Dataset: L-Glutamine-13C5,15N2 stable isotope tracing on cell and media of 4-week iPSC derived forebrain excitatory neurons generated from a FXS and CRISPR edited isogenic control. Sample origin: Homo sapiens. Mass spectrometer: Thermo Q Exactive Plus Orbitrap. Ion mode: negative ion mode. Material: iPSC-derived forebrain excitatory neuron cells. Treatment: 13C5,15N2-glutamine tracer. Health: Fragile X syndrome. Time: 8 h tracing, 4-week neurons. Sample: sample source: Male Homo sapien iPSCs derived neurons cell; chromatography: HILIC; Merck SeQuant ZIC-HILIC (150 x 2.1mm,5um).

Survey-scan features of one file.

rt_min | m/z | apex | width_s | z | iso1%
13.41 | 176.093 | 6.5e4 | 9 | - | -
13.41 | 206.057 | 6.0e4 | 6 | - | -
13.41 | 245.116 | 5.8e4 | 7 | - | -
13.41 | 225.078 | 5.7e4 | 4 | - | -
13.43 | 152.082 | 8.2e4 | 26 | - | -
13.43 | 209.068 | 7.9e4 | 6 | - | -
13.43 | 151.039 | 7.1e4 | 6 | - | -
13.43 | 185.118 | 5.9e4 | 6 | - | -
13.46 | 106.048 | 1.1e5 | 13 | - | -
13.46 | 149.071 | 9.7e4 | 30 | - | -
13.46 | 214.109 | 8.8e4 | 13 | - | -
13.46 | 106.036 | 8.4e4 | 6 | - | -
13.46 | 107.060 | 8.0e4 | 27 | - | -
13.46 | 103.034 | 7.2e4 | 13 | - | -
13.46 | 122.043 | 6.7e4 | 20 | - | -
13.46 | 253.121 | 6.4e4 | 4 | - | -
13.46 | 198.042 | 6.4e4 | 6 | - | -
13.46 | 260.116 | 5.9e4 | 7 | - | -
13.48 | 187.081 | 7.4e4 | 16 | - | -
13.48 | 109.076 | 7.3e4 | 13 | - | -
13.48 | 143.045 | 7.0e4 | 14 | - | -
13.48 | 99.055 | 6.6e4 | 10 | - | -
13.48 | 250.095 | 5.7e4 | 4 | - | -
13.48 | 247.095 | 5.6e4 | 4 | - | -
13.48 | 226.085 | 5.6e4 | 7 | - | -
13.51 | 115.058 | 6.6e4 | 14 | - | -
13.53 | 117.019 | 3.2e5 | 4 | - | -
13.53 | 249.090 | 8.8e4 | 12 | - | -
13.53 | 235.084 | 7.4e4 | 4 | - | -
13.53 | 141.019 | 6.9e4 | 13 | - | -
13.53 | 223.083 | 6.5e4 | 13 | - | -
13.55 | 155.946 | 7.4e4 | 9 | - | -
13.58 | 73.016 | 1.0e5 | 7 | - | -
13.58 | 156.066 | 8.6e4 | 106 | - | -
13.58 | 236.870 | 7.7e4 | 13 | - | -
13.60 | 117.019 | 2.4e5 | 7 | - | -
13.60 | 194.939 | 6.9e4 | 12 | - | -
13.63 | 129.030 | 7.3e4 | 10 | - | -
13.63 | 85.039 | 6.0e4 | 12 | - | -
13.63 | 196.935 | 5.9e4 | 7 | - | -
13.63 | 132.983 | 5.7e4 | 7 | - | -
13.65 | 164.115 | 7.6e4 | 91 | - | -
13.65 | 128.071 | 7.4e4 | 13 | - | -
13.65 | 178.933 | 6.3e4 | 7 | - | -
13.67 | 109.003 | 9.5e4 | 13 | - | -
13.70 | 180.041 | 1.2e5 | 12 | - | -
13.70 | 151.070 | 9.5e4 | 16 | - | -
13.70 | 158.054 | 9.4e4 | 9 | - | -
13.70 | 156.041 | 9.3e4 | 10 | - | -
13.70 | 273.111 | 9.2e4 | 7 | - | -
13.70 | 84.027 | 8.9e4 | 13 | - | -
13.70 | 207.052 | 8.7e4 | 12 | - | -
13.70 | 168.077 | 8.3e4 | 13 | - | -
13.70 | 160.070 | 8.0e4 | 10 | - | -
13.70 | 192.089 | 7.7e4 | 13 | - | -
13.70 | 214.109 | 7.2e4 | 7 | - | -
13.70 | 188.065 | 7.2e4 | 6 | - | -
13.70 | 245.116 | 6.6e4 | 6 | - | -
13.70 | 204.077 | 6.0e4 | 6 | - | -
13.70 | 162.041 | 5.9e4 | 7 | - | -
13.70 | 121.003 | 5.9e4 | 10 | - | -
13.70 | 243.089 | 5.7e4 | 4 | - | -
13.70 | 235.084 | 5.5e4 | 6 | - | -
13.72 | 117.020 | 3.6e5 | 9 | - | -
13.72 | 168.041 | 1.1e5 | 12 | - | -
13.72 | 146.046 | 9.9e4 | 10 | - | -
13.72 | 176.065 | 9.6e4 | 12 | - | -
13.72 | 119.034 | 9.5e4 | 20 | - | -
13.72 | 139.061 | 8.8e4 | 14 | - | -
13.72 | 121.059 | 8.2e4 | 12 | - | -
13.72 | 139.014 | 7.0e4 | 14 | - | -
13.72 | 132.031 | 6.9e4 | 7 | - | -
13.72 | 134.054 | 6.8e4 | 6 | - | -
13.72 | 239.871 | 6.8e4 | 87 | - | -
13.75 | 246.100 | 1.6e5 | 6 | - | -
13.75 | 135.038 | 1.3e5 | 13 | - | -
13.75 | 187.081 | 9.5e4 | 9 | - | -
13.75 | 103.034 | 9.4e4 | 10 | - | -
13.75 | 270.100 | 9.0e4 | 7 | - | -
13.75 | 257.080 | 8.9e4 | 7 | - | -
13.75 | 279.100 | 8.5e4 | 4 | - | -
13.75 | 297.111 | 8.0e4 | 6 | - | -
13.75 | 250.094 | 7.5e4 | 4 | - | -
13.75 | 250.085 | 7.4e4 | 6 | - | -
13.75 | 252.089 | 6.8e4 | 10 | - | -
13.75 | 238.109 | 6.7e4 | 4 | - | -
13.75 | 262.095 | 6.6e4 | 7 | - | -
13.75 | 274.095 | 6.5e4 | 7 | - | -
13.75 | 109.076 | 6.4e4 | 78 | - | -
13.75 | 287.127 | 6.4e4 | 4 | - | -
13.75 | 228.053 | 6.3e4 | 4 | - | -
13.75 | 260.079 | 6.3e4 | 9 | - | -
13.75 | 196.935 | 6.3e4 | 36 | - | -
13.75 | 272.116 | 6.2e4 | 4 | - | -
13.75 | 226.084 | 6.0e4 | 7 | - | -
13.75 | 246.063 | 5.9e4 | 4 | - | -
13.75 | 286.106 | 5.7e4 | 4 | - | -
13.75 | 261.111 | 5.7e4 | 4 | - | -
13.75 | 140.071 | 5.5e4 | 39 | - | -
13.75 | 223.083 | 5.5e4 | 10 | - | -
